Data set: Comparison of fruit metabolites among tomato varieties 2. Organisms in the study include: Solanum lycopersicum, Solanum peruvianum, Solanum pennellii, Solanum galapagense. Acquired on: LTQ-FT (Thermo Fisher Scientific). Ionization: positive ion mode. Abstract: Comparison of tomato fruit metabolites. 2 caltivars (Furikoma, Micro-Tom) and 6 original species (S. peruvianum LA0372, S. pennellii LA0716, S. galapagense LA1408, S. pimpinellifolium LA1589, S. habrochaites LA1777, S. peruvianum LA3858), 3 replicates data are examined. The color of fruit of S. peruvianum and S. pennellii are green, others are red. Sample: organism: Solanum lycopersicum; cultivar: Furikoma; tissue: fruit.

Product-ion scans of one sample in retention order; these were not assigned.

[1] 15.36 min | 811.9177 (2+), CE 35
Dominant (above 60% of base peak): 737.4554. Major (25-60%): 680.5652 736.6688. Minor (5-25%): 666.6446 681.4431 723.1021 728.0128 789.0164 793.8879 794.6972 1164.4868 1165.5576 1166.5498. Trace (below 5%): 1222.4946.

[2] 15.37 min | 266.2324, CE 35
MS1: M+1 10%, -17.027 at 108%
Dominant (above 60% of base peak): 202.0140 237.9718. Minor (5-25%): 166.1853 167.0495 174.0663 194.9693 249.0862 257.7495. Trace (below 5%): 222.1323.

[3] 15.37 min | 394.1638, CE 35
Dominant (above 60% of base peak): 265.1068. Major (25-60%): 248.0103. Minor (5-25%): 162.0251 319.1277. Trace (below 5%): 229.9610.

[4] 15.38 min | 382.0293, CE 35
Dominant (above 60% of base peak): 313.8859.

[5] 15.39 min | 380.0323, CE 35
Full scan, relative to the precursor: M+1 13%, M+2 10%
Dominant (above 60% of base peak): 311.9584.

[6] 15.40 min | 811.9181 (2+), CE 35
Dominant (above 60% of base peak): 737.2750. Major (25-60%): 680.5545 737.9874 788.9640. Minor (5-25%): 666.2748 667.0545 681.4138 722.8752 723.5748 736.3646 794.2462 1165.5304 1166.4988 1223.5710.

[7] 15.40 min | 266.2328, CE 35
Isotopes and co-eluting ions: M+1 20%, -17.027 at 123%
Dominant (above 60% of base peak): 238.0000. Major (25-60%): 201.9830. Minor (5-25%): 166.0928 225.0533 248.0181 249.1134 257.9072. Trace (below 5%): 174.0234 223.0879.

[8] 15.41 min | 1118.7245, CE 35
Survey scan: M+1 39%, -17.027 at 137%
Dominant (above 60% of base peak): 794.2217 987.7993 1100.5366.

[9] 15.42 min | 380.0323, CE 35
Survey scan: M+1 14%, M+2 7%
Dominant (above 60% of base peak): 311.9420.

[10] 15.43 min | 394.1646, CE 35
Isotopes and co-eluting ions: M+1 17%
Dominant (above 60% of base peak): 265.1167. Major (25-60%): 248.0010. Minor (5-25%): 162.1060 230.0921 319.2516.

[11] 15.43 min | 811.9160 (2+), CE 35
Dominant (above 60% of base peak): 737.5203. Major (25-60%): 680.9077. Minor (5-25%): 666.9107 680.2277 723.2189 728.5389 736.5998 788.8505 794.1185 802.7632 1165.4883 1166.5128. Trace (below 5%): 1066.4690 1223.6176.

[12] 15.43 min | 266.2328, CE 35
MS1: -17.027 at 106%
Dominant (above 60% of base peak): 202.0179 238.0044. Minor (5-25%): 166.0353 174.0980 195.0942 202.9651 222.1150 223.0746 239.1673 249.1120 250.1992. Trace (below 5%): 221.0494 235.7786 251.0211.

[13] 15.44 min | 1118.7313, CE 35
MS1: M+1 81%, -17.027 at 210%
Dominant (above 60% of base peak): 795.0508. Minor (5-25%): 779.2615.

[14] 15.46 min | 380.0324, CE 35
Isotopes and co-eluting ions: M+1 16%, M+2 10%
Dominant (above 60% of base peak): 311.9172.

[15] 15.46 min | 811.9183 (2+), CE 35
Dominant (above 60% of base peak): 680.9603 737.3541. Major (25-60%): 680.1490 736.7238 737.9831 788.9907. Minor (5-25%): 666.6150 723.4357 793.8539 794.5121 1067.4824 1165.5691 1166.5625 1223.6093.

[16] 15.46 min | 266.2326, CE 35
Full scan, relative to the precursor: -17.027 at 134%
Dominant (above 60% of base peak): 237.9781. Major (25-60%): 202.0322. Minor (5-25%): 166.0596 167.0592 174.0672 248.1259 257.7512. Trace (below 5%): 223.0666 230.2167.

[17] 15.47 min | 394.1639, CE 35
Dominant (above 60% of base peak): 265.1015. Major (25-60%): 248.0128. Minor (5-25%): 162.1541 230.0790 319.1257.

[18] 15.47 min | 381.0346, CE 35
Dominant (above 60% of base peak): 312.9848. Major (25-60%): 311.9972.

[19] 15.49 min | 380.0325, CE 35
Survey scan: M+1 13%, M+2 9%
Dominant (above 60% of base peak): 311.9505.

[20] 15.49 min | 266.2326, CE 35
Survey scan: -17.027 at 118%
Dominant (above 60% of base peak): 238.0058. Major (25-60%): 201.9691. Minor (5-25%): 166.1080 167.1665 173.9871 250.0493. Trace (below 5%): 248.0826.

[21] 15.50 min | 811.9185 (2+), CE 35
Dominant (above 60% of base peak): 737.5181. Major (25-60%): 680.2079 680.9344 736.8967 788.9334. Minor (5-25%): 666.6416 722.8073 723.5447 794.2256 1066.4722 1165.4869 1166.5481 1222.5767 1223.4236.

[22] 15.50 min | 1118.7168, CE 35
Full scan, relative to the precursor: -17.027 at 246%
Dominant (above 60% of base peak): 845.3099 944.8304. Major (25-60%): 536.3364.

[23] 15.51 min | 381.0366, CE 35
Dominant (above 60% of base peak): 313.0186. Major (25-60%): 312.0133.

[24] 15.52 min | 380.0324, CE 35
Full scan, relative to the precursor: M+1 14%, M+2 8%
Dominant (above 60% of base peak): 311.9142.

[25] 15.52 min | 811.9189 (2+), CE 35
Dominant (above 60% of base peak): 737.5571. Major (25-60%): 680.9195 736.6986 788.9798. Minor (5-25%): 666.7416 680.1945 723.1251 723.9839 793.8524 794.6979 1165.6145 1166.5415 1223.6223. Trace (below 5%): 1067.4462.

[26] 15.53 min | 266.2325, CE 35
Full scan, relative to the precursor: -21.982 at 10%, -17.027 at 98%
Dominant (above 60% of base peak): 238.0778. Major (25-60%): 202.0667. Minor (5-25%): 165.9915 166.9446 174.1231 223.1335 230.0456 248.0363 249.0721 258.1028. Trace (below 5%): 239.2082.

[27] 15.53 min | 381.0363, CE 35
Dominant (above 60% of base peak): 312.9639. Major (25-60%): 311.9777.

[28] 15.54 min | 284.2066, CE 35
Dominant (above 60% of base peak): 239.1500.

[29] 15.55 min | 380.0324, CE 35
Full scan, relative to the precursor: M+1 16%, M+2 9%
Dominant (above 60% of base peak): 311.9168.

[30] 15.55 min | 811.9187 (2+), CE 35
Dominant (above 60% of base peak): 737.4449. Major (25-60%): 680.8594 736.6709. Minor (5-25%): 666.0872 666.9214 680.1096 681.5032 722.9106 723.5609 728.4128 788.8328 794.1521 1165.4962 1166.4655.
